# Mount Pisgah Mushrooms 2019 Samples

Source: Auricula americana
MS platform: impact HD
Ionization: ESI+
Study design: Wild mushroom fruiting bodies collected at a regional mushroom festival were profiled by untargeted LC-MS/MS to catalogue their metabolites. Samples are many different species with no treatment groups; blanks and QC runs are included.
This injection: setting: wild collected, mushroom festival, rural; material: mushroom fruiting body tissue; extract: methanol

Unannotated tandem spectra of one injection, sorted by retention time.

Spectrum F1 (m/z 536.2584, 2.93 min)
Major: 230.123, 452.211
Moderate: 164.087, 166.065, 194.100, 212.112, 231.128, 248.136, 261.110, 261.146, 291.158, 309.171, 327.180, 453.220, 482.225, 500.235, 501.229, 518.241, 536.258
Minor: 70.036, 170.100, 183.128, 195.106, 196.116, 213.111, 241.088, 246.119, 249.139, 260.138, 310.175, 337.169, 374.203, 387.153, 405.162, 483.223, 502.242

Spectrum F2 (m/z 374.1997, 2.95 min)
Major: 70.036, 261.110
Moderate: 86.070, 98.033, 126.030, 158.096, 183.131, 211.126, 243.099, 262.113
Minor: 87.073, 118.042, 120.058, 146.061, 154.064, 156.061, 167.132, 174.037, 228.104, 230.122, 263.119, 372.182

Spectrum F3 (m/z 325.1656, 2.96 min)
Major: 112.015, 325.165
Moderate: 113.018, 130.063, 132.079, 170.098, 179.097, 184.112, 225.108, 279.158
Minor: 86.072, 95.034, 110.043, 116.045, 120.059, 132.055, 133.081, 136.089, 137.085, 140.122, 141.045, 145.083, 161.039, 166.068, 173.020, 180.084, 187.107, 202.093, 213.083, 237.103, 253.085, 275.048, 281.139, 287.113, 323.148, 323.180

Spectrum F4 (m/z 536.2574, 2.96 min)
Major: 230.123
Moderate: 117.033, 164.087, 194.102, 196.114, 211.093, 211.127, 212.112, 213.111, 231.127, 241.079, 246.120, 248.134, 260.138, 261.107, 261.145, 291.160, 309.169, 311.108, 327.179, 374.193, 387.144, 452.213, 453.212, 454.229, 482.228, 500.235, 501.238, 502.243, 518.254, 519.249
Minor: 120.056, 136.052, 240.082, 269.080, 310.172

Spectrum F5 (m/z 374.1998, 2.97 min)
Major: 70.036, 86.069, 261.110
Moderate: 98.035, 126.031, 183.133, 211.127, 262.114
Minor: 71.038, 80.023, 99.036, 118.041, 136.053, 144.045, 155.133, 169.084, 184.135, 200.110, 230.126, 243.097, 372.193, 374.198

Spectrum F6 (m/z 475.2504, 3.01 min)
Major: 243.098
Moderate: 70.036, 86.070, 98.034, 126.032, 174.035, 183.130, 211.127, 244.101, 247.093, 344.152, 356.187, 357.187, 362.162, 475.249
Minor: 118.041, 155.134, 158.097, 167.136, 184.135, 212.130, 215.101, 225.087, 245.105, 265.106, 363.166

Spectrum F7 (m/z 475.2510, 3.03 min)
Major: 70.036, 243.098
Moderate: 86.069, 98.034, 117.030, 118.041, 126.031, 174.035, 183.130, 211.128, 244.101, 247.093, 265.106, 356.188, 357.191, 362.163
Minor: 144.080, 146.039, 158.099, 167.134, 184.131, 193.115, 212.130, 215.100, 245.107, 246.119, 286.080, 324.098, 344.150, 363.160, 475.248

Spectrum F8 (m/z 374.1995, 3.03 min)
Major: 70.036, 86.069, 183.130, 261.111
Moderate: 71.039, 87.075, 98.034, 111.031, 156.049, 167.137, 188.072, 211.128, 216.070, 243.095, 258.093, 262.112, 374.196
Minor: 107.023, 114.031, 118.042, 120.057, 126.035, 144.080, 154.027, 167.007, 172.047, 174.035, 184.136, 186.056, 188.036, 214.124, 221.992, 244.101, 256.082, 263.132, 372.180

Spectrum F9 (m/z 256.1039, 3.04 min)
Major: 110.035, 126.032, 154.028, 164.087
Moderate: 95.023, 95.059, 96.019, 98.034, 124.015, 127.034, 130.980, 131.053, 136.090, 138.033, 142.029, 146.074, 149.064, 150.032, 150.070, 152.087, 168.045, 174.074, 182.026, 182.098, 192.083, 210.093
Minor: 82.037, 91.027, 92.024, 99.035, 113.032, 128.038, 148.056, 153.049, 165.094, 181.029

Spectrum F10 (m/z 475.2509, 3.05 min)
Major: 70.036, 183.131, 243.098
Moderate: 86.069, 98.034, 118.042, 174.035, 184.132, 211.128, 244.103, 247.095, 265.106, 356.188, 357.191, 362.160, 475.250
Minor: 117.032, 126.031, 146.037, 155.136, 193.115, 212.132, 215.104, 225.085, 248.096, 338.177, 344.150, 363.166, 439.228

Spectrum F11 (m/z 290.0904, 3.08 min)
Major: 170.076, 181.047, 198.074, 226.071, 244.082
Moderate: 103.028, 105.046, 107.025, 115.030, 117.047, 141.049, 143.063, 144.061, 153.049, 154.048, 156.060, 168.062, 171.081, 180.062, 183.050, 184.055, 186.071, 196.058, 197.065, 199.077, 208.059, 227.074
Minor: 120.059, 129.048, 149.075, 169.048, 169.071, 171.062, 182.050, 224.053, 232.081

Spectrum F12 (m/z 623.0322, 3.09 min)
Major: 540.004, 623.032
Moderate: 331.944, 393.964, 413.972, 415.965, 455.982, 475.989, 477.986, 541.006, 558.016
Minor: 289.930, 351.951, 457.981, 478.978
